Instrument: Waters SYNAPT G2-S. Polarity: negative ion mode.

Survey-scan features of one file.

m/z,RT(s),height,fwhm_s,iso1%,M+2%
820.554,670,5.0e2,11,-,-
904.507,670,4.9e2,8,-,-
850.466,672,3.5e3,25,63,-
882.514,672,2.8e3,29,-,-
873.536,672,2.4e3,56,-,-
849.454,672,2.3e3,5,-,-
688.380,672,2.2e3,10,-,-
899.561,672,1.4e3,19,90,-
850.522,672,1.4e3,12,-,-
912.484,672,1.3e3,28,-,-
875.498,672,1.3e3,8,-,-
796.582,672,1.3e3,29,-,-
898.500,672,1.3e3,18,-,-
878.493,672,1.3e3,23,-,-
718.532,672,1.3e3,18,-,-
870.519,672,1.2e3,11,-,-
796.512,672,1.1e3,10,-,-
757.500,672,1.1e3,26,-,-
723.495,672,1.1e3,20,-,-
898.554,672,1.1e3,43,-,-
798.418,672,1.0e3,30,-,-
802.490,672,9.0e2,25,-,-
858.468,672,8.7e2,68,-,-
678.394,672,7.5e2,7,-,-
772.638,672,7.0e2,53,-,-
690.395,672,5.9e2,6,-,-
812.541,672,5.6e2,29,-,-
888.446,673,2.9e3,19,-,-
824.542,673,2.0e3,27,-,-
640.290,673,1.5e3,6,-,-
715.573,673,1.4e3,20,-,-
897.492,673,1.1e3,61,-,-
860.487,673,1.1e3,20,-,-
758.532,673,8.0e2,45,-,-
858.615,673,7.6e2,16,-,-
608.391,673,7.1e2,8,-,-
830.485,673,5.8e2,20,-,-
788.622,674,1.4e3,19,80,-
770.526,674,1.3e3,11,-,-
620.355,674,1.0e3,20,-,-
816.444,674,9.9e2,18,-,-
761.472,674,9.8e2,21,-,-
872.489,674,7.2e2,16,-,-
713.473,674,6.1e2,34,-,-
888.554,674,5.9e2,16,-,-
778.497,674,5.9e2,12,-,-
795.518,675,3.7e3,5,-,-
784.546,675,3.7e3,18,52,-
461.272,675,2.8e3,30,34,-
875.471,675,2.7e3,27,-,-
634.370,675,2.1e3,10,32,-
564.330,675,2.1e3,5,-,-
824.466,675,1.9e3,16,60,-
911.552,675,1.9e3,45,-,-
805.513,675,1.8e3,4,-,-
758.497,675,1.6e3,28,-,-
822.434,675,1.4e3,19,-,-
699.499,675,1.4e3,10,-,-
823.563,675,1.4e3,25,-,-
702.396,675,1.3e3,12,47,-
836.538,675,1.2e3,17,-,-
743.485,675,1.2e3,21,-,-
737.472,675,1.1e3,24,-,-
804.516,675,1.1e3,23,-,-
893.491,675,1.1e3,9,-,-
696.467,675,1.0e3,25,-,-
767.484,675,9.0e2,25,-,-
823.536,675,8.9e2,22,-,-
914.495,675,8.7e2,16,-,-
719.480,675,8.6e2,13,-,-
674.366,675,8.5e2,20,-,-
814.524,675,8.4e2,16,-,-
689.385,675,7.3e2,23,-,-
690.505,675,7.2e2,17,-,-
646.371,675,6.6e2,27,-,-
844.566,675,5.9e2,5,-,-
845.449,675,5.5e2,13,-,-
672.386,675,5.4e2,8,-,-
820.421,675,4.9e2,21,-,-
797.585,675,4.8e2,12,-,-
760.525,675,4.4e2,5,-,-
875.560,676,3.7e3,27,-,-
793.499,676,3.4e3,17,-,-
769.500,676,3.3e3,28,-,-
578.345,676,3.0e3,11,37,-
682.588,676,2.7e3,18,46,-
791.484,676,2.2e3,30,46,-
840.462,676,2.1e3,26,-,-
832.508,676,2.1e3,37,-,-
896.489,676,2.0e3,24,-,-
798.534,676,2.0e3,16,66,-
889.448,676,2.0e3,27,-,-
826.482,676,1.7e3,17,53,-
726.539,676,1.5e3,10,-,-
897.546,676,1.5e3,26,-,-
333.246,676,1.5e3,44,-,-
721.477,676,1.4e3,21,-,-
880.495,676,1.3e3,10,-,-
632.355,676,1.2e3,15,-,-
662.401,676,1.1e3,17,-,-
900.490,676,1.0e3,34,-,-
863.487,676,9.8e2,20,81,-
780.513,676,9.6e2,16,-,-
800.468,676,9.0e2,20,-,-
729.469,676,8.8e2,25,-,-
618.375,676,8.5e2,15,-,-
849.501,676,8.2e2,6,-,-
862.505,676,8.2e2,38,-,-
789.469,676,8.1e2,27,-,-
779.483,676,7.8e2,19,-,-
839.431,676,7.6e2,25,-,-
884.484,676,6.8e2,13,-,-
590.444,676,6.7e2,15,-,-
846.482,676,6.5e2,9,-,-
884.596,676,6.2e2,10,-,-
812.520,676,5.3e2,6,-,-
491.318,676,5.2e2,4,-,-
799.587,676,4.9e2,14,-,-
660.386,677,1.7e3,25,-,-
697.478,677,1.5e3,8,-,-
847.530,677,1.1e3,24,-,-
828.499,677,1.0e3,27,-,-
852.476,677,1.0e3,67,-,-
307.194,677,9.7e2,31,-,-
829.489,677,8.5e2,11,-,-
714.395,677,8.4e2,13,-,-
477.302,677,8.3e2,5,-,-
846.529,677,8.2e2,14,-,-
480.353,677,7.0e2,25,-,-
834.624,677,6.3e2,21,-,-
535.303,677,5.0e2,10,-,-
780.553,677,4.8e2,17,-,-
877.493,678,2.3e3,14,43,-
864.436,678,2.0e3,30,-,-
815.434,678,5.7e2,32,-,-
533.271,679,1.9e3,4,-,-
796.520,679,1.5e3,19,-,-
892.496,679,9.0e2,7,-,-
716.578,679,6.3e2,21,-,-
750.480,679,5.8e2,29,-,-
621.435,681,2.7e3,9,36,-
719.465,681,1.2e3,27,-,-
776.599,681,1.1e3,32,-,-
321.225,681,7.8e2,17,-,-
816.532,681,6.8e2,12,-,-
842.550,681,6.3e2,19,-,-
829.502,681,5.9e2,7,-,-
862.556,681,5.8e2,12,-,-
863.510,681,5.3e2,21,-,-
292.202,681,4.5e2,10,-,-
797.649,681,4.1e2,9,-,-
797.529,683,3.0e3,23,-,-
721.490,683,2.8e3,7,-,-
786.504,683,2.5e3,31,-,-
536.371,683,2.3e3,8,35,-
822.561,683,2.2e3,20,-,-
794.500,683,2.1e3,6,-,-
695.463,683,2.1e3,22,-,-
698.510,683,2.0e3,6,-,-
731.483,683,1.9e3,19,55,-
476.279,683,1.9e3,7,-,-
606.376,683,1.7e3,6,-,-
792.495,683,1.7e3,9,-,-
297.243,683,1.6e3,5,-,-
844.456,683,1.5e3,11,-,-
846.516,683,1.4e3,8,-,-
869.473,683,1.4e3,20,-,-
760.491,683,1.4e3,18,-,-
816.459,683,1.4e3,15,-,-
845.529,683,1.2e3,14,-,-
684.587,683,1.2e3,17,-,-
804.502,683,1.1e3,17,-,-
672.467,683,1.1e3,28,-,-
781.499,683,1.0e3,27,-,-
836.517,683,9.5e2,18,-,-
845.496,683,8.8e2,30,-,-
814.431,683,8.4e2,39,-,-
644.393,683,8.4e2,8,-,-
590.343,683,8.3e2,9,-,-
755.480,683,7.7e2,27,-,-
806.535,683,7.6e2,8,-,-
778.505,683,7.6e2,11,66,-
700.496,683,7.4e2,25,-,-
815.525,683,7.4e2,30,-,-
787.493,683,7.2e2,8,-,-
730.427,683,6.9e2,35,-,-
661.390,683,6.7e2,17,-,-
562.386,683,6.7e2,13,-,-
868.566,683,6.3e2,13,-,-
900.507,683,6.2e2,8,-,-
608.390,683,5.3e2,10,-,-
828.474,683,5.3e2,9,-,-
811.519,683,5.3e2,18,-,-
321.210,683,4.8e2,7,-,-
267.115,684,2.5e3,15,-,-
352.285,684,2.0e3,3,-,-
479.350,684,1.8e3,30,-,-
876.564,684,1.6e3,18,-,-
570.508,684,1.2e3,12,-,-
933.527,684,1.1e3,14,-,-
